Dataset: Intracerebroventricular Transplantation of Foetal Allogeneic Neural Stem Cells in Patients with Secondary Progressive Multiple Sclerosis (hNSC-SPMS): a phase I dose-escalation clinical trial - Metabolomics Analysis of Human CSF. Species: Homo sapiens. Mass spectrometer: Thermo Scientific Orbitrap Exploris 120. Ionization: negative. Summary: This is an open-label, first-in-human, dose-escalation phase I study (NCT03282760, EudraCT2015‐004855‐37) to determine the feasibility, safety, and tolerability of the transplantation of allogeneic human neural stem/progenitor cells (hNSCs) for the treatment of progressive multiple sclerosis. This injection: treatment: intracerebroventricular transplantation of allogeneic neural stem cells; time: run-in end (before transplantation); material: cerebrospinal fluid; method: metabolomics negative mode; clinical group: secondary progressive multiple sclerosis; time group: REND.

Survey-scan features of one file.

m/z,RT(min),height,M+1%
147.9588,2.22,1.3e5,-
121.0295,2.22,1.1e5,-
585.5285,2.22,1.1e5,-
317.1066,2.22,1.1e5,-
182.9549,2.22,9.9e4,-
343.2490,2.22,8.2e4,-
457.2115,2.22,7.8e4,-
311.2229,2.23,1.1e6,19
367.2153,2.23,1.0e6,14
417.3406,2.23,1.0e6,29
352.2067,2.23,9.4e5,-
405.2858,2.23,8.4e5,20
307.1944,2.23,6.9e5,-
315.2541,2.23,5.9e5,-
473.3851,2.23,5.3e5,-
367.2225,2.23,3.1e5,-
269.2122,2.23,2.8e5,-
822.1170,2.23,2.3e5,-
284.9744,2.23,2.3e5,-
507.0308,2.23,2.2e5,-
339.2540,2.23,2.2e5,-
226.0073,2.23,2.1e5,-
535.4124,2.23,2.0e5,-
463.1131,2.23,2.0e5,-
378.2939,2.23,1.8e5,-
339.2359,2.23,1.8e5,-
450.2969,2.23,1.7e5,-
331.0505,2.23,1.6e5,-
381.2412,2.23,1.5e5,-
612.4039,2.23,1.1e5,-
859.0907,2.23,1.1e5,-
561.4382,2.23,1.0e5,-
893.1560,2.23,1.2e6,84
225.0076,2.23,1.1e6,-
240.0229,2.23,8.8e5,-
407.2655,2.23,8.6e5,-
803.1061,2.23,5.2e5,81
225.1496,2.23,3.8e5,-
403.3248,2.23,3.4e5,-
253.2172,2.23,2.8e5,-
